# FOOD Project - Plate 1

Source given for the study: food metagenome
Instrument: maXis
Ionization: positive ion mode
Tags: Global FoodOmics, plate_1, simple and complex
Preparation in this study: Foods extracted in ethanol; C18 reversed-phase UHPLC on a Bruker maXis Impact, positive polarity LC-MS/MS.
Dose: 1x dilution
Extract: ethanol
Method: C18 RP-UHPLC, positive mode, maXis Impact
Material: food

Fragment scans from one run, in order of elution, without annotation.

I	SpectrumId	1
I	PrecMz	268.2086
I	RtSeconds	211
#m/z,height (%)
80.052,4
81.047,74
82.050,4
83.062,5
95.063,38
107.063,35
114.068,3
124.090,95
125.074,100
126.077,4
139.077,7
142.101,61
143.104,4
222.165,6
250.162,9
250.198,96
251.200,14
268.208,9

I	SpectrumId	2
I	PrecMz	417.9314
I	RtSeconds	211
#m/z,height (%)
70.068,22
84.083,18
86.099,16
112.090,11
129.105,81
136.079,100
183.154,10
212.145,10
230.156,35
233.134,19
235.150,17
239.155,27
254.156,14
256.173,19
275.156,13
311.216,11
329.227,35
369.258,10

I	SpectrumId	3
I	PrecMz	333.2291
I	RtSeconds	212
#m/z,height (%)
70.068,21
86.099,96
110.026,26
110.074,31
112.089,39
113.110,36
120.084,57
141.106,72
155.122,42
166.090,35
175.123,75
177.060,32
178.062,25
200.145,24
253.172,76
288.211,100
305.169,61
322.194,86

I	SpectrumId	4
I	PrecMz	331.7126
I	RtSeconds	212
#m/z,height (%)
86.099,36
110.026,15
117.036,17
120.084,26
141.107,39
145.032,81
149.064,17
155.124,19
166.091,16
175.124,29
177.060,100
200.146,15
211.093,22
253.174,22
283.116,23
288.211,41
305.169,28
322.197,39

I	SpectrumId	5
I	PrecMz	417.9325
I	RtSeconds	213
#m/z,height (%)
70.068,26
84.083,21
86.099,26
112.091,14
115.089,13
129.105,100
136.079,100
183.154,12
197.071,12
230.156,39
233.137,27
235.150,19
239.157,22
254.156,13
256.175,23
275.159,17
311.217,13
329.226,29

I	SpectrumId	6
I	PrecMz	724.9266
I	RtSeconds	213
#m/z,height (%)
70.068,37
84.083,28
86.099,36
102.058,22
110.075,29
115.089,24
120.084,24
123.048,19
129.106,100
136.080,26
226.126,48
227.108,24
235.125,22
244.134,22
322.195,22
355.172,45
435.285,22
662.415,39

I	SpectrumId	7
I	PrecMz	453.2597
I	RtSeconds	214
#m/z,height (%)
86.099,75
87.058,44
102.057,59
120.084,41
123.047,67
157.066,47
175.124,47
181.068,33
199.078,44
200.146,61
216.105,66
226.090,35
244.100,49
253.174,50
288.212,53
305.170,61
322.197,100
435.285,95

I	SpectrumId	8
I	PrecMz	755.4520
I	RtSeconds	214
#m/z,height (%)
115.090,8
129.107,7
198.130,13
226.126,63
227.127,8
355.172,82
356.176,16
426.248,10
454.244,49
455.246,12
525.283,23
568.317,9
585.342,100
586.345,33
596.359,8
624.353,30
625.357,11
755.453,16

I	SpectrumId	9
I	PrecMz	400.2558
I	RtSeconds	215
#m/z,height (%)
70.067,8
84.085,7
86.098,9
95.062,37
110.075,8
112.090,47
120.085,25
130.069,6
165.023,25
179.040,29
202.110,6
220.187,7
238.199,100
239.200,15
285.086,9
288.213,7
299.101,13
400.258,8

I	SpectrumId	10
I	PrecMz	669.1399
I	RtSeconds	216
#m/z,height (%)
70.068,46
86.099,87
102.058,38
110.075,56
115.090,39
120.085,51
129.106,100
226.126,82
231.131,95
233.135,37
244.100,44
261.131,36
266.169,39
322.197,48
355.172,71
435.284,53
548.371,47
662.418,71

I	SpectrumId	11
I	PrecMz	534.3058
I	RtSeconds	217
#m/z,height (%)
70.067,37
84.047,41
86.099,77
102.058,45
110.074,75
115.090,35
129.106,54
219.130,49
226.125,51
231.131,96
247.127,51
322.196,38
355.172,40
414.349,90
415.352,35
435.284,69
527.780,100
528.283,40

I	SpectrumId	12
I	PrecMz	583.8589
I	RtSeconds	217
#m/z,height (%)
70.068,17
84.083,19
86.099,24
110.075,11
127.091,21
129.106,100
136.079,16
159.097,11
175.095,15
226.125,11
226.162,15
233.136,16
256.151,20
261.131,13
284.147,32
405.740,13
435.283,9
550.350,12

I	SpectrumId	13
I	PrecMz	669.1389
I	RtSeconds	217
#m/z,height (%)
70.068,40
84.084,32
86.099,99
102.058,32
110.075,46
120.084,35
129.106,100
157.138,33
226.126,77
231.130,62
233.134,28
244.101,29
247.126,28
322.196,38
355.172,58
435.282,46
548.372,31
662.414,53

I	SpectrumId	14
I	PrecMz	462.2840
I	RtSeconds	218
#m/z,height (%)
70.068,51
84.084,17
86.099,60
110.074,15
112.090,18
129.106,31
136.080,100
233.135,70
235.151,40
239.157,35
261.131,37
275.157,15
402.225,18
405.741,38
406.241,19
434.251,22
437.261,16
451.279,17

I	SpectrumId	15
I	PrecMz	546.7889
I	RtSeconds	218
#m/z,height (%)
70.068,29
84.083,21
86.099,27
110.072,18
115.089,11
120.084,16
129.106,69
136.080,32
146.064,21
159.096,29
183.154,24
188.076,100
189.083,16
205.103,29
211.149,13
226.125,11
230.146,35
235.127,18

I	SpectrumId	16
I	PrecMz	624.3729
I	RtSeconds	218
#m/z,height (%)
70.067,3
84.083,2
86.099,5
110.074,3
129.106,9
136.079,3
226.126,3
231.131,3
435.284,2
476.005,2
478.002,4
540.021,11
558.032,3
622.046,100

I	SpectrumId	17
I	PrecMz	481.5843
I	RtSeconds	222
#m/z,height (%)
70.067,12
84.083,7
110.073,21
120.083,100
121.086,9
129.104,29
136.078,11
166.065,7
171.117,11
177.106,42
178.109,7
181.101,6
207.127,8
230.154,7
235.123,19
237.128,8
303.151,29
400.206,16

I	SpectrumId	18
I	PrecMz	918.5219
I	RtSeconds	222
#m/z,height (%)
129.105,1
140.110,1
145.052,1
162.131,1
226.122,1
414.347,1
432.356,1
900.512,3
901.516,2
902.521,1
918.523,100

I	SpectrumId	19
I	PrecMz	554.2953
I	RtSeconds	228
#m/z,height (%)
70.064,31
84.079,26
86.095,38
110.069,29
120.078,100
129.099,75
136.072,27
217.129,23
219.145,43
227.098,26
235.113,30
264.118,70
311.169,73
323.185,24
359.189,37
435.262,23
470.254,44
500.267,29

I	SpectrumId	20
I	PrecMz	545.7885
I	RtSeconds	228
#m/z,height (%)
70.063,31
72.080,14
84.078,36
86.095,40
110.070,32
120.078,69
129.100,100
130.101,11
136.073,44
143.115,13
159.089,19
169.094,12
185.162,11
201.118,11
217.130,23
219.144,11
227.101,15
235.114,11

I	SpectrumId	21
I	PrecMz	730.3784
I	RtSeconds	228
#m/z,height (%)
70.064,27
84.079,30
86.095,41
110.069,25
120.079,30
129.100,100
136.073,100
169.130,17
181.094,43
197.125,14
226.114,21
226.151,19
284.131,13
292.123,52
405.721,17
421.163,31
550.322,14
730.382,24

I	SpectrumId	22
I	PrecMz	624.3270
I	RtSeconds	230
#m/z,height (%)
84.080,4
86.096,3
110.070,2
120.080,5
129.101,9
136.075,4
393.967,2
477.984,3
540.002,10
558.013,3
622.023,100

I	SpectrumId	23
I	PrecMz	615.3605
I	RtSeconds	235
#m/z,height (%)
70.068,22
84.047,14
84.083,40
86.099,42
102.058,12
110.074,30
115.090,16
120.085,46
129.106,100
136.080,52
147.048,50
226.125,21
226.161,12
240.141,11
284.146,12
355.170,12
550.348,17
582.362,14

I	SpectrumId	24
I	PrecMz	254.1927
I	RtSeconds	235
#m/z,height (%)
81.047,6
85.067,10
95.088,13
98.100,5
114.068,23
137.112,56
141.133,16
165.144,7
180.154,19
182.136,5
208.150,100
208.188,5
209.155,7
236.182,7
254.195,8

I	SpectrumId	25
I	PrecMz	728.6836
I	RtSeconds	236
#m/z,height (%)
70.068,24
84.083,30
86.100,39
110.074,26
120.084,22
129.106,100
136.079,38
159.096,16
183.155,16
188.076,44
205.103,22
226.126,25
226.161,15
256.152,15
284.147,14
405.740,21
550.349,20
713.416,23

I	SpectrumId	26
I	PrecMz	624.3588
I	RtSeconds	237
#m/z,height (%)
86.098,5
129.105,5
183.117,7
201.128,18
202.131,2
228.140,3
229.124,6
244.098,3
322.195,4
393.981,2
435.279,3
476.005,2
478.000,4
540.018,10
558.029,3
622.043,100

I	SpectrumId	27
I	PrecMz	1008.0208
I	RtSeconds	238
#m/z,height (%)
84.046,8
120.083,11
183.153,13
211.148,22
212.107,11
226.123,30
240.103,8
243.151,8
257.130,14
325.193,12
354.184,38
415.242,43
416.246,10
482.245,19
610.306,9
629.316,11
723.392,7
1008.024,100

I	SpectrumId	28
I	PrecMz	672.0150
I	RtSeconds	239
#m/z,height (%)
70.067,32
84.082,28
86.098,35
110.073,25
120.083,17
129.105,89
136.078,32
146.062,20
159.094,24
183.152,39
188.074,100
189.078,19
205.096,42
211.147,26
212.106,25
226.159,16
333.225,15
670.419,33

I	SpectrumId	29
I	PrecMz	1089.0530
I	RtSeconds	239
#m/z,height (%)
101.073,15
120.083,25
198.128,16
226.123,76
240.102,21
243.150,22
257.130,35
354.184,100
355.185,20
368.165,16
371.211,16
482.244,54
483.244,17
501.254,16
610.306,26
629.316,35
723.390,19
757.377,16

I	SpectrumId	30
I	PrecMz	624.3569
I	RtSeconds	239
#m/z,height (%)
129.104,2
477.998,3
540.016,11
558.025,3
622.040,100

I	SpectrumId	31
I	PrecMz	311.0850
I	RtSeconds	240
#m/z,height (%)
92.050,18
93.055,3
108.046,36
110.061,3
125.060,3
127.052,4
141.056,4
154.064,12
155.071,8
156.014,45
156.079,100
157.016,3
157.081,5
173.060,8
218.026,9
230.084,5
245.107,16
311.085,24

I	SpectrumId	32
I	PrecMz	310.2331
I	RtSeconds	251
#m/z,height (%)
180.079,3
205.073,5
206.081,20
207.088,8
208.088,2
217.073,3
221.070,2
232.061,3
234.074,4
235.084,7
263.079,100
264.082,20
281.089,12
282.092,3

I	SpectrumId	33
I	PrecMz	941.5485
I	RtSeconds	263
#m/z,height (%)
136.078,44
169.136,14
181.100,29
197.131,14
211.147,15
226.122,19
231.173,18
275.107,14
292.133,84
354.182,23
421.177,64
441.313,28
730.385,24
730.965,18
731.465,16
825.965,18
826.468,16
941.550,100

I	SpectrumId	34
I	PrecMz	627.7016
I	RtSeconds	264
#m/z,height (%)
70.066,14
86.099,45
118.089,12
136.077,100
137.080,12
169.138,26
181.100,57
183.150,17
197.131,28
211.147,10
231.174,37
258.112,11
264.138,11
275.108,16
292.133,65
293.138,12
421.178,37
617.300,11

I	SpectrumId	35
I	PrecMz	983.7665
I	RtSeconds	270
#m/z,height (%)
86.097,56
120.082,53
136.077,100
169.135,52
197.132,35
211.147,27
216.102,27
226.120,38
231.173,54
258.110,32
292.131,41
354.181,35
441.313,28
681.922,34
682.416,29
731.464,27
936.525,39
974.553,28

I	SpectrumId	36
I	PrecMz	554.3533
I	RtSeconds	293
#m/z,height (%)
86.099,5
104.108,28
105.113,3
125.003,6
184.076,100
185.080,4
258.115,3
536.343,4
554.352,33

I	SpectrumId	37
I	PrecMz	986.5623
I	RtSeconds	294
#m/z,height (%)
86.097,38
136.077,100
169.136,49
197.131,54
211.147,28
231.173,54
258.111,63
292.134,52
310.216,27
421.178,44
441.312,47
538.797,31
730.962,37
731.463,40
748.879,27
749.381,24
796.379,23
909.469,29

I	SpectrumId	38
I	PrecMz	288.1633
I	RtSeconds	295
#m/z,height (%)
115.056,16
135.118,4
137.061,40
138.066,3
143.051,11
144.055,3
147.081,7
152.110,2
158.192,3
160.055,12
161.061,8
171.046,15
175.078,12
188.050,10
203.073,100
204.076,7
286.314,11
288.161,8

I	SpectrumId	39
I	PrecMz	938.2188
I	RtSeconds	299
#m/z,height (%)
86.098,49
136.078,100
169.136,75
183.151,50
197.132,69
211.147,42
231.172,96
258.112,47
292.134,52
339.208,34
441.313,51
470.247,40
541.288,36
667.858,50
688.354,34
801.441,40
914.530,58
915.529,35

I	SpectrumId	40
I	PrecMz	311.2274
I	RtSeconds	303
#m/z,height (%)
105.071,2
108.022,5
109.101,3
119.051,2
121.032,2
136.016,9
154.028,11
170.075,3
226.066,9
254.061,100
257.046,4
270.054,6
271.067,5
282.056,95
285.042,3
293.214,3
299.059,11
300.067,31

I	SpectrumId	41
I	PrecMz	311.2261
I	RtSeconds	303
#m/z,height (%)
81.073,5
91.056,6
107.088,8
109.099,6
119.051,5
119.086,7
131.084,6
133.105,5
136.013,7
139.112,5
154.028,6
226.067,8
252.047,5
254.061,100
270.057,10
282.055,73
299.061,12
300.068,31

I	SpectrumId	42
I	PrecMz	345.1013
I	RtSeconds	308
#m/z,height (%)
109.103,19
148.055,8
151.041,6
155.111,21
173.120,23
256.069,6
284.072,90
285.077,11
300.060,7
301.075,8
312.026,7
312.067,89
313.074,17
315.055,18
329.068,9
330.077,75
331.078,11
345.101,100

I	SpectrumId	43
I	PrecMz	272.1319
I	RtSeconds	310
#m/z,height (%)
98.062,3
115.056,28
116.059,2
135.046,50
136.050,4
137.085,4
143.051,28
144.054,3
159.047,8
171.047,24
172.050,3
173.062,10
201.057,100
202.061,11
272.133,16

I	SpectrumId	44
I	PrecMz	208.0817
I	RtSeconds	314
#m/z,height (%)
137.031,4
151.009,6
165.027,78
166.032,5
178.035,41
192.050,8
193.058,19
208.082,100

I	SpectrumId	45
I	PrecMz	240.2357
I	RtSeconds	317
#m/z,height (%)
85.103,6
95.087,5
183.178,10
240.236,100

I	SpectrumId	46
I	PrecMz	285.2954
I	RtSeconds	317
#m/z,height (%)
81.071,14
85.066,15
91.057,9
119.048,10
127.114,66
128.114,6
147.047,43
156.179,11
158.193,24
167.036,92
183.181,9
240.234,100
241.240,15

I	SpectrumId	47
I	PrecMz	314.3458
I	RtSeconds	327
#m/z,height (%)
81.071,2
95.086,2
107.085,2
109.101,3
137.063,2
141.128,4
147.117,2
156.176,3
158.192,21
174.186,4
184.209,3
186.225,6
200.204,12
201.207,3
277.219,2
312.257,2
312.330,83
314.345,100

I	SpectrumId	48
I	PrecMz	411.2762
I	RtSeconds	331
#m/z,height (%)
119.088,2
121.105,2
214.256,15
215.251,3
219.178,3
267.179,2
294.246,2
366.306,4
367.308,3
408.403,2
409.262,20
411.277,100

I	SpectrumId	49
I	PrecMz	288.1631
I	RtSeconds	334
#m/z,height (%)
86.097,2
131.051,2
135.046,100
136.049,8
138.093,28
139.096,2
152.109,2
153.117,4
161.062,3
288.163,30

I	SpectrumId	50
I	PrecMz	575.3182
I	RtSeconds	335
#m/z,height (%)
104.108,13
135.047,6
184.076,52
185.081,4
201.058,16
258.117,2
286.147,100
287.150,23
288.162,79
289.164,16
333.205,2
518.335,3
572.318,10
573.324,5

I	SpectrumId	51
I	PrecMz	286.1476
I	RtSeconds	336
#m/z,height (%)
112.077,3
115.056,17
135.046,36
136.049,2
143.051,21
144.055,2
151.101,4
159.046,5
171.046,19
172.050,2
173.062,8
201.057,100
202.061,11
286.148,16

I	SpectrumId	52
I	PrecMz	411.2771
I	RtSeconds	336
#m/z,height (%)
171.140,17
249.161,4
351.185,6
370.103,3
388.110,4
406.128,4
409.262,28
411.276,100

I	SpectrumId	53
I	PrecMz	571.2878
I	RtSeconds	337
#m/z,height (%)
135.046,2
201.057,23
202.061,3
286.148,100
287.151,24

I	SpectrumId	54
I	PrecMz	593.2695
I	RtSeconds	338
#m/z,height (%)
308.130,100
309.134,19
326.141,17
327.144,3

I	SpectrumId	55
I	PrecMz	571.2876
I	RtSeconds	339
#m/z,height (%)
135.046,2
201.057,22
202.061,3
286.148,100
287.151,20

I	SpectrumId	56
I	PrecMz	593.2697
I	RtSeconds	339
#m/z,height (%)
286.148,2
308.130,100
309.133,19
326.141,11
327.145,2

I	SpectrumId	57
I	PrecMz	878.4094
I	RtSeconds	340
#m/z,height (%)
308.130,100
309.134,18
310.136,2
326.140,11

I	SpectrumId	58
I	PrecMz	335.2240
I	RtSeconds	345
#m/z,height (%)
81.073,5
107.087,5
124.113,15
133.100,5
136.054,32
137.059,34
138.053,8
202.063,5
247.086,9
333.208,100
335.223,66

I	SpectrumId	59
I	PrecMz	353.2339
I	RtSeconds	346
#m/z,height (%)
79.055,5
105.070,3
121.105,3
131.086,5
137.062,100
138.066,6
169.126,4
195.102,13
201.058,4
351.193,3
353.234,47

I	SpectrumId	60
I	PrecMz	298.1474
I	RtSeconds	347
#m/z,height (%)
98.062,7
103.056,10
115.057,4
131.051,22
135.046,4
141.072,100
142.075,9
150.093,5
159.047,5
161.062,7
169.067,96
170.070,9
197.062,29
198.066,5
199.078,17
227.073,30
228.079,4
280.268,7

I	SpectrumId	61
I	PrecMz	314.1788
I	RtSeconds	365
#m/z,height (%)
103.055,25
112.077,2
131.051,100
132.054,8
135.046,6
138.093,20
153.117,3
161.062,30
162.065,2
187.078,3
201.093,3
314.179,10

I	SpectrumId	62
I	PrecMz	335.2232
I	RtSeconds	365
#m/z,height (%)
93.072,5
95.087,6
107.087,5
121.102,4
184.078,4
195.104,6
229.078,5
230.078,5
247.087,9
294.243,7
295.246,6
335.224,100

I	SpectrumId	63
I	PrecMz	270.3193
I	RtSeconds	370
#m/z,height (%)
156.177,4
158.193,35
159.196,3
270.319,100

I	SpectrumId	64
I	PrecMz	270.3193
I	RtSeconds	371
#m/z,height (%)
156.177,4
158.193,39
159.196,3
270.319,100

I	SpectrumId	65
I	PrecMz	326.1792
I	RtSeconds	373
#m/z,height (%)
70.067,3
95.051,3
98.061,55
99.065,4
103.056,26
104.060,3
124.077,5
131.051,100
132.054,10
135.046,2
136.078,3
137.085,3
150.093,30
161.062,31
164.108,3
165.117,56
166.120,5
326.178,14

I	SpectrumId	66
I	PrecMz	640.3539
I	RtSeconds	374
#m/z,height (%)
122.061,11
140.072,10
152.073,19
170.083,8
188.094,57
206.105,12
220.040,9
227.073,6
294.078,9
312.164,9
326.179,13
337.278,100
338.281,25
538.300,15
556.311,44
557.314,14
586.321,7
604.332,9

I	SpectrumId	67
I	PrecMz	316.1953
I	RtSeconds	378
#m/z,height (%)
69.072,3
86.099,8
112.077,13
135.046,100
136.050,10
154.125,3
156.178,2
159.082,3
168.140,5
183.084,2
186.224,2
187.078,4
189.092,2
194.157,7
213.095,4
231.104,2
314.345,14
316.195,6

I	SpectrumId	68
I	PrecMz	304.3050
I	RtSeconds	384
#m/z,height (%)
91.056,93
92.059,8
212.241,100
213.244,12
304.305,77

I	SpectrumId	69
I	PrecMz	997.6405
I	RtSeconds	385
#m/z,height (%)
104.109,8
184.077,15
502.338,4
520.348,100
521.351,29
522.354,5

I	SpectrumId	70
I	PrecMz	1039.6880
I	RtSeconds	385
#m/z,height (%)
104.108,20
184.076,27
502.336,8
503.340,2
520.348,100
520.649,2
521.351,54
522.353,10
534.363,2
623.449,2
1039.689,34

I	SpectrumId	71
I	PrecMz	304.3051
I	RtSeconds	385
#m/z,height (%)
91.056,100
92.060,5
212.241,97
213.243,13
304.304,78

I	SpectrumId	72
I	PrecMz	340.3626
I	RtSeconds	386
#m/z,height (%)
71.088,4
83.084,3
95.089,3
99.081,19
155.145,100
156.149,10
186.224,13
340.362,73

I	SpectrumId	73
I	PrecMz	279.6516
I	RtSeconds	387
#m/z,height (%)
86.098,16
104.109,46
112.992,19
125.001,32
131.003,28
136.933,17
137.062,32
149.014,28
154.945,24
167.025,13
172.956,32
180.960,22
184.074,100
185.078,12
190.967,27
198.969,26
216.981,40
228.985,18

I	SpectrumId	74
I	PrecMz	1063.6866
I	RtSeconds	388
#m/z,height (%)
104.108,38
184.076,53
363.297,7
483.254,18
492.317,5
496.346,10
502.337,4
520.347,100
521.348,21
522.351,6
542.328,46
543.333,17
544.346,71
545.350,25
546.355,7
550.296,6
570.362,9
1063.687,12
